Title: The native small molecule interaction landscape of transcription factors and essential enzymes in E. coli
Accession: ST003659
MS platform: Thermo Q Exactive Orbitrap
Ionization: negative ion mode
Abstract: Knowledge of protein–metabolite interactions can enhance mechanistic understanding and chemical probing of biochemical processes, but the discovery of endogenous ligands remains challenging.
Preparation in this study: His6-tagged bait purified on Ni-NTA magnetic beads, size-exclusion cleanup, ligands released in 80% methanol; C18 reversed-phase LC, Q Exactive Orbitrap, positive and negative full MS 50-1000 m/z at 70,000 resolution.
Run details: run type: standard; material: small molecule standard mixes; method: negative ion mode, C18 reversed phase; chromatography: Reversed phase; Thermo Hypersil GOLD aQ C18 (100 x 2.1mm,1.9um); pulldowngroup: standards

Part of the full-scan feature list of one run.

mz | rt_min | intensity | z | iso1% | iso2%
478.864 | 4.25 | 4.2e4 | - | - | -
241.180 | 4.26 | 8.7e4 | - | - | -
367.231 | 4.26 | 5.2e4 | - | - | -
327.217 | 4.26 | 4.7e4 | - | - | -
194.081 | 4.28 | 9.9e4 | - | - | -
363.906 | 4.28 | 9.3e4 | - | - | -
386.869 | 4.28 | 6.4e4 | - | - | -
288.917 | 4.28 | 5.5e4 | - | - | -
273.102 | 4.30 | 7.2e4 | - | - | -
347.222 | 4.30 | 4.6e4 | - | - | -
174.894 | 4.30 | 3.6e4 | - | - | -
417.039 | 4.31 | 7.3e4 | - | - | -
389.044 | 4.31 | 6.3e4 | - | - | -
400.851 | 4.31 | 3.9e4 | - | - | -
569.808 | 4.31 | 3.7e4 | - | - | -
425.103 | 4.33 | 9.9e4 | - | - | -
313.238 | 4.33 | 8.2e4 | - | - | -
476.866 | 4.33 | 7.2e4 | - | - | -
225.149 | 4.33 | 6.3e4 | - | - | -
273.134 | 4.33 | 4.5e4 | - | - | -
572.781 | 4.34 | 9.5e4 | - | - | -
382.894 | 4.34 | 8.6e4 | - | - | -
466.864 | 4.34 | 7.0e4 | - | - | -
432.836 | 4.34 | 5.9e4 | - | - | -
596.768 | 4.34 | 5.0e4 | - | - | -
432.876 | 4.34 | 4.8e4 | - | - | -
250.928 | 4.34 | 4.0e4 | - | - | -
321.210 | 4.36 | 1.0e5 | - | - | -
487.164 | 4.36 | 8.5e4 | - | - | -
578.831 | 4.36 | 8.3e4 | - | - | -
257.212 | 4.36 | 8.1e4 | - | - | -
395.877 | 4.36 | 7.0e4 | - | - | -
347.928 | 4.36 | 6.9e4 | - | - | -
510.800 | 4.36 | 6.2e4 | - | - | -
540.793 | 4.36 | 6.2e4 | - | - | -
382.875 | 4.36 | 6.1e4 | - | - | -
367.248 | 4.36 | 4.8e4 | - | - | -
544.857 | 4.36 | 3.9e4 | - | - | -
249.927 | 4.38 | 8.9e4 | - | - | -
319.097 | 4.38 | 7.6e4 | - | - | -
323.222 | 4.38 | 4.8e4 | - | - | -
388.883 | 4.39 | 9.4e4 | - | - | -
243.196 | 4.39 | 9.0e4 | - | - | -
348.883 | 4.39 | 7.1e4 | - | - | -
450.887 | 4.39 | 6.1e4 | - | - | -
532.839 | 4.39 | 5.7e4 | - | - | -
576.830 | 4.39 | 5.3e4 | - | - | -
364.938 | 4.39 | 5.0e4 | - | - | -
305.045 | 4.41 | 1.0e5 | - | - | -
298.942 | 4.41 | 6.0e4 | - | - | -
342.895 | 4.41 | 3.7e4 | - | - | -
355.249 | 4.42 | 5.6e4 | - | - | -
450.869 | 4.42 | 3.9e4 | - | - | -
592.810 | 4.44 | 8.7e4 | - | - | -
580.791 | 4.44 | 8.5e4 | - | - | -
221.154 | 4.44 | 7.0e4 | - | - | -
329.233 | 4.44 | 5.1e4 | - | - | -
331.191 | 4.46 | 8.4e4 | - | - | -
366.897 | 4.47 | 5.7e4 | - | - | -
267.196 | 4.47 | 4.7e4 | - | - | -
392.933 | 4.47 | 4.5e4 | - | - | -
271.191 | 4.47 | 4.3e4 | - | - | -
498.783 | 4.47 | 3.7e4 | - | - | -
313.078 | 4.49 | 9.5e4 | - | - | -
536.870 | 4.52 | 3.8e4 | - | - | -
344.893 | 4.52 | 3.7e4 | - | - | -
548.817 | 4.54 | 7.4e4 | - | - | -
287.071 | 4.54 | 7.0e4 | - | - | -
426.864 | 4.54 | 5.9e4 | - | - | -
387.133 | 4.54 | 5.0e4 | - | - | -
329.160 | 4.54 | 4.6e4 | - | - | -
285.207 | 4.55 | 7.3e4 | - | - | -
384.854 | 4.55 | 7.1e4 | - | - | -
174.894 | 4.55 | 5.1e4 | - | - | -
291.947 | 4.55 | 4.9e4 | - | - | -
392.842 | 4.55 | 4.8e4 | - | - | -
327.254 | 4.55 | 4.7e4 | - | - | -
266.017 | 4.55 | 4.6e4 | - | - | -
411.855 | 4.55 | 4.3e4 | - | - | -
624.800 | 4.55 | 3.9e4 | - | - | -
567.846 | 4.55 | 3.8e4 | - | - | -
333.155 | 4.57 | 6.0e4 | - | - | -
194.981 | 4.57 | 5.6e4 | - | - | -
494.841 | 4.57 | 5.3e4 | - | - | -
293.914 | 4.57 | 5.0e4 | - | - | -
200.173 | 4.57 | 3.2e4 | - | - | -
219.027 | 4.58 | 6.8e4 | - | - | -
462.834 | 4.60 | 1.1e5 | - | - | -
431.054 | 4.60 | 6.4e4 | - | - | -
522.836 | 4.60 | 5.5e4 | - | - | -
391.197 | 4.60 | 3.5e4 | - | - | -
448.854 | 4.62 | 5.8e4 | - | - | -
363.072 | 4.62 | 3.7e4 | - | - | -
717.229 | 4.63 | 4.6e4 | - | - | -
283.227 | 4.65 | 8.9e4 | - | - | -
302.952 | 4.65 | 4.2e4 | - | - | -
572.852 | 4.65 | 4.0e4 | - | - | -
315.254 | 4.66 | 4.3e4 | - | - | -
606.770 | 4.68 | 8.8e4 | - | - | -
578.810 | 4.68 | 6.2e4 | - | - | -
